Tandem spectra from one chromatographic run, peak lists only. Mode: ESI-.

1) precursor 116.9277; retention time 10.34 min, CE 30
116.928 100
99.925 24
66.009 10
90.009 3
100.925 2
73.028 1

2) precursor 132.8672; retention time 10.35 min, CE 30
132.867 100
68.995 72
112.985 26
115.920 24
115.003 3

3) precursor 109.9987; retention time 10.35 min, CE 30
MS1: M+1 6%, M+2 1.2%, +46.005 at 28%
109.999 100
68.364 7
85.741 6
93.006 6
85.313 6
87.397 6
65.638 5
51.442 5

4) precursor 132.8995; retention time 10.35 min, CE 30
68.995 100
132.900 69
112.985 30
115.920 28
115.003 4
71.013 3

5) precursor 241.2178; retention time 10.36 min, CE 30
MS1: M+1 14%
241.218 100
164.898 16
164.849 9
181.952 8
99.952 8
126.029 7
136.856 7

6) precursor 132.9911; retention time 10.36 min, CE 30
68.995 100
112.985 32
115.920 24
115.003 4

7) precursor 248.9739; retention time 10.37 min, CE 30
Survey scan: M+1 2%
248.974 100
191.994 11
217.099 11
163.903 9
98.001 8

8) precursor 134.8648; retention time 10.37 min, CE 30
134.865 100
99.925 33

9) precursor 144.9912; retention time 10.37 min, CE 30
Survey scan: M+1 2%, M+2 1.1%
80.995 100
115.920 91
144.992 7
118.016 6
53.056 5
140.114 5
84.106 5
79.956 5

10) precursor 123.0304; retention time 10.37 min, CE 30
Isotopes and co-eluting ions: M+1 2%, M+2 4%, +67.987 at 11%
96.019 100
94.980 15
99.691 15
63.044 13
54.589 12
63.106 11

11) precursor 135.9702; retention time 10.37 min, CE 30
135.970 100
65.013 35
66.009 16
99.925 15
93.020 15
109.051 11
100.925 10
128.093 9
76.103 8

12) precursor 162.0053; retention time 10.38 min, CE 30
115.920 100
118.015 17
66.009 12
61.987 11
116.920 7
118.991 6

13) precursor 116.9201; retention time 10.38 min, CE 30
99.925 100
66.009 35
90.009 14
100.925 10
73.028 3

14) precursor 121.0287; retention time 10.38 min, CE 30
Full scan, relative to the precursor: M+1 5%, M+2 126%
121.029 100
61.987 62
63.000 23
65.997 21

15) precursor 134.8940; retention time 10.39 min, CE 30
134.894 100
99.925 3

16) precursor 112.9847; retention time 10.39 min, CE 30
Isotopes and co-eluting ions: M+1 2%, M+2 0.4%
68.995 100

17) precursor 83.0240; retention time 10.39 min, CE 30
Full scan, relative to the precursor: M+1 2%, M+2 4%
83.024 100
66.958 18
73.025 3
52.055 3

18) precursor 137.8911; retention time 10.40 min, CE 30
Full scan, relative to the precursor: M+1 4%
137.891 100
96.959 52
108.020 13
77.964 8
54.068 5

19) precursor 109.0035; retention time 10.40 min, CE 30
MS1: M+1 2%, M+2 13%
81.992 100
80.771 51
59.478 48
79.127 43
60.307 41
70.489 40

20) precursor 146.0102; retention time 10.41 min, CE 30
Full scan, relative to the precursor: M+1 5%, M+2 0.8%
61.987 100
146.011 5

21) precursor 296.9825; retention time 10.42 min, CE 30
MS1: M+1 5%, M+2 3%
112.985 100
68.994 50
164.900 12
164.946 11
164.848 10
164.888 9
268.335 8
283.182 8
114.883 8

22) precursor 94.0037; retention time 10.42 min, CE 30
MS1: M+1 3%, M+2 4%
94.004 100
79.956 85
59.950 77
71.231 66
72.648 64
71.456 60
62.490 59

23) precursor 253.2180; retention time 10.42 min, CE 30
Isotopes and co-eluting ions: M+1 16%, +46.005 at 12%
253.218 100
164.894 14
164.946 10
116.943 8
89.057 7

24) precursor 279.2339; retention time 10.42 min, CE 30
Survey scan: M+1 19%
279.234 100
199.470 2
164.843 1
63.656 1
191.984 1
127.406 1
132.286 1
157.284 1
62.402 1

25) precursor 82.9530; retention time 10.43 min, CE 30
82.953 100
66.958 6
53.160 1
53.427 1

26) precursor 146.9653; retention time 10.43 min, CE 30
61.987 100

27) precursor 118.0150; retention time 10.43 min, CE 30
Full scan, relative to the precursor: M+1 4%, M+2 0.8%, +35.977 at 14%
66.009 100
118.015 90
100.925 8

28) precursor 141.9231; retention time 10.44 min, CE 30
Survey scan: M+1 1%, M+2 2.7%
99.925 100
109.933 9
100.925 7
141.924 4

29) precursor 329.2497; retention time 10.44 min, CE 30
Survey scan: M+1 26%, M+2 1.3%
329.251 100
144.991 78
311.831 46
121.101 43
231.139 43
307.983 42
172.170 41
64.980 36

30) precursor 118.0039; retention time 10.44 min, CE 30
66.009 100
118.004 18
100.925 8

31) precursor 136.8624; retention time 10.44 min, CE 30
136.863 100
99.925 29
93.019 7
66.009 6

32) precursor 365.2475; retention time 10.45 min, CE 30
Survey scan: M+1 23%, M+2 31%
238.020 100
198.945 90
164.846 89
61.987 88
53.987 76

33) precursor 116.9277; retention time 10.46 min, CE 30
116.928 100
99.925 27
66.009 14
90.009 3
100.925 2
73.028 1

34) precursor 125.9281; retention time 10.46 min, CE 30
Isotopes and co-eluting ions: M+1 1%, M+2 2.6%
125.928 100
79.620 2
84.344 2
70.878 2
56.445 2

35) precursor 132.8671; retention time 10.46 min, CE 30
132.867 100
68.995 63
115.920 20
112.985 18
115.003 3
97.930 2

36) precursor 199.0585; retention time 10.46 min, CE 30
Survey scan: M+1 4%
61.987 100
164.899 3

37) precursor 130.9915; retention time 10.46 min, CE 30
61.987 100

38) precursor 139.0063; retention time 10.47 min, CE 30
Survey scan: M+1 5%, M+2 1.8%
96.959 100
139.006 32
97.931 18
94.980 5
90.969 4
120.971 4
108.068 4
79.956 4
71.069 4
70.095 4

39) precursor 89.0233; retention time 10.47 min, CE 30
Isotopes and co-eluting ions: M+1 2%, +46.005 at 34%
89.023 100
52.263 7
56.041 6

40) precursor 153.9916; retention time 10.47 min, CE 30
127.025 100
85.003 58
153.992 47
87.999 47
96.959 7
66.009 5
128.168 5

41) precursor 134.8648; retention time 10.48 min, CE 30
134.865 100
99.925 44

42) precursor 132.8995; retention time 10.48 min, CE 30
132.899 100
68.995 90
112.985 33
115.920 28
115.003 5
71.012 3

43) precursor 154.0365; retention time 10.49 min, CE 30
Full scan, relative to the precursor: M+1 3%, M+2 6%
127.025 100
85.003 70
87.999 60
154.037 10
103.994 9
66.009 6
92.901 6
79.990 4

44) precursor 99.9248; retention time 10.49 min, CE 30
99.925 100
66.296 2
53.914 2
58.782 2

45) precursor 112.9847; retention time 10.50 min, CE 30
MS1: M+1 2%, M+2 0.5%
68.995 100
112.985 4

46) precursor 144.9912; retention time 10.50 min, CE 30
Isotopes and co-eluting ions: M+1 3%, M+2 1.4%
80.995 100
115.920 98
144.991 12
118.015 9
116.920 8
62.988 7
116.038 7
69.082 5

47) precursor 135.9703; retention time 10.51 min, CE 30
135.970 100
66.008 38
65.013 26
99.925 25
93.020 23
80.964 13
65.997 9
79.956 9
100.925 9
113.041 6
105.959 6

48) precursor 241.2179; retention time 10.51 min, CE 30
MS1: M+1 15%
241.218 100
164.866 14
157.874 9
164.825 9
94.862 7
104.033 7
53.046 6
51.994 6
51.926 6

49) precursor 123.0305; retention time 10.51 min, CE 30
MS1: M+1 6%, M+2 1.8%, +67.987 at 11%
96.019 100
79.956 19
119.122 13
65.997 11

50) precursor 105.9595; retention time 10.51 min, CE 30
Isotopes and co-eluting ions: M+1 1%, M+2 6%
105.960 100
71.050 5
86.031 4

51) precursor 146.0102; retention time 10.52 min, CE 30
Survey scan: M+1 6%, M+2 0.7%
61.987 100
146.010 4

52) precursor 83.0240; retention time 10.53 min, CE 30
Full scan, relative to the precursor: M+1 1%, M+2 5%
83.024 100
66.958 18
73.108 2

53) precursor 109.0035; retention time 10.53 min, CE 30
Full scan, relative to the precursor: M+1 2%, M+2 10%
81.992 100
66.008 85
106.861 61
61.111 59
55.794 56

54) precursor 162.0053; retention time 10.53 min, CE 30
115.920 100
118.015 21
66.009 12
61.987 10
116.920 8
118.992 5

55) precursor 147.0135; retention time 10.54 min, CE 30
61.987 100

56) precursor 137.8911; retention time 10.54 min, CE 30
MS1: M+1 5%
96.959 100
137.891 88
108.021 16
77.964 11
80.964 9
54.063 7

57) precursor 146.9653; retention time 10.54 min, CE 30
61.987 100

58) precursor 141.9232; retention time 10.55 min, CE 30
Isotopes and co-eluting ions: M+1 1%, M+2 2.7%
99.925 100
109.933 9
100.925 6
141.924 3

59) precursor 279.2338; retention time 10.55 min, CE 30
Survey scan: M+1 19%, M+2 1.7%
279.234 100
164.898 4
164.909 3
136.007 3
56.921 3

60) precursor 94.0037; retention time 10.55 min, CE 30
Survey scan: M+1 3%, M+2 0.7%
94.004 100
66.009 32
79.956 26
84.865 25

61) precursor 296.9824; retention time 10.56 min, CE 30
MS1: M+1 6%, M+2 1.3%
112.985 100
68.995 58
164.901 8
198.001 6
206.219 6

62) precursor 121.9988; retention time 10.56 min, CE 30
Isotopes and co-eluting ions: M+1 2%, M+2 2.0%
61.987 100
96.019 86
94.979 19
79.040 15

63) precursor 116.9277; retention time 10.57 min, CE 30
116.928 100
99.925 25
66.009 21
90.009 5
100.925 1
73.028 1

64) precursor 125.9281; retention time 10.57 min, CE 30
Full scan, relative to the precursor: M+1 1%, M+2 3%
125.928 100
75.979 1
55.048 1

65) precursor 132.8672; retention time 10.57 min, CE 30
132.867 100
68.995 50
115.920 19
112.985 18
106.040 3
115.003 2
106.004 2
100.118 2

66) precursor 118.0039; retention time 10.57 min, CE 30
66.009 100
118.004 20

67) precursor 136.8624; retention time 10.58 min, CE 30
136.862 100
66.009 12
99.925 11
65.997 7
93.020 7
65.013 6
75.951 4
57.083 4

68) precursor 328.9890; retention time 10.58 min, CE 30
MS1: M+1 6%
144.992 100
164.894 38
172.814 23
179.007 22
70.051 20

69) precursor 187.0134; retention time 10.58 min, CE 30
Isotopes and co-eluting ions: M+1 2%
164.899 100
100.488 59
113.350 53
150.146 52
151.854 52
81.274 49
76.538 48
60.808 47
61.492 45

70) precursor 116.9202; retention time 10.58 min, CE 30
99.925 100
66.009 60
90.009 13
100.925 12

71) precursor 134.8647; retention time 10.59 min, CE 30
134.865 100
99.925 20
65.013 5

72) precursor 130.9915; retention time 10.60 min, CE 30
61.987 100

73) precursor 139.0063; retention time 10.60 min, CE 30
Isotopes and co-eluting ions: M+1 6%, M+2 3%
96.959 100
139.006 26
97.930 17

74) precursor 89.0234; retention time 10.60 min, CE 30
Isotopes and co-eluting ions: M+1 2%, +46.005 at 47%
89.023 100

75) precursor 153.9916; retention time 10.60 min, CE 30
127.025 100
153.992 71
87.999 67
85.003 54
51.904 5

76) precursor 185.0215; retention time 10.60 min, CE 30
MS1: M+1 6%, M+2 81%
90.009 100
185.022 17
158.046 9
99.025 8
158.010 8
114.988 7
113.896 7

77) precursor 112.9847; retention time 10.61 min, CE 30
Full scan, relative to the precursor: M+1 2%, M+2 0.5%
68.995 100
112.985 3

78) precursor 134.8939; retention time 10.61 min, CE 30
134.894 100
99.925 4
103.947 1
65.013 1

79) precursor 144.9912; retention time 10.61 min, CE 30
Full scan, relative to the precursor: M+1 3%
80.995 100
115.920 62
66.009 12
144.991 9
101.060 5
94.004 5
62.988 5
67.020 5

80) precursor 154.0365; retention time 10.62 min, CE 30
127.026 100
87.999 88
85.003 67
97.009 7
102.030 7
104.916 6
142.957 6
58.072 5

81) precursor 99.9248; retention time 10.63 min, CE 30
99.925 100
69.028 2
53.025 2

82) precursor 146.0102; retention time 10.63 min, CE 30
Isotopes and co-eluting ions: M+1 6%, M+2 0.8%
61.987 100
146.011 4

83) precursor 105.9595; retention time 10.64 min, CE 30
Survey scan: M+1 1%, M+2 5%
105.960 100
78.959 3
65.013 3
59.893 3

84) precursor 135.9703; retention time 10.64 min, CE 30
135.970 100
66.008 34
93.020 34
65.013 28
80.964 26
99.925 20
100.925 9
79.956 5

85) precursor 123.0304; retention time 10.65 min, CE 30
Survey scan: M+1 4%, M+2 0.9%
96.019 100
79.956 8
79.902 8
59.914 6

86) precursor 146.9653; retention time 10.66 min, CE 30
61.987 100

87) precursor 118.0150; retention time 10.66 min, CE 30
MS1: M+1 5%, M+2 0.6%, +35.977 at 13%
66.009 100
118.015 72
100.925 5

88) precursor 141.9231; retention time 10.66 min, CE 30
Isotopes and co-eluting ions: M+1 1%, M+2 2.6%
99.925 100
109.933 11
100.925 7
141.923 4

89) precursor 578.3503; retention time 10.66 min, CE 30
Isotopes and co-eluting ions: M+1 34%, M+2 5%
61.987 100

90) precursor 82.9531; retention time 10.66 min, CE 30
82.953 100
66.958 5
53.937 1

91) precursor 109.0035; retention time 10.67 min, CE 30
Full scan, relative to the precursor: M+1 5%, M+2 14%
81.992 100
92.629 58
50.889 43
66.008 41
55.041 37

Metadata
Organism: Homo sapiens
Acquired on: Thermo Q Exactive Orbitrap
Preparation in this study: Cells detached with trypsin, extracted in 80% methanol, sonicated 30 min at 4 C, kept at -20 C for 1 h; supernatant analysed by reversed-phase UHPLC (HSS T3) ESI-MS/MS on Q Exactive, positive and negative mode.
Treatment: normoxia (control)
Material: cultured cells
Method: negative mode, reversed phase
Strain: T24 bladder cancer cell line
Time: 24 h
Dataset: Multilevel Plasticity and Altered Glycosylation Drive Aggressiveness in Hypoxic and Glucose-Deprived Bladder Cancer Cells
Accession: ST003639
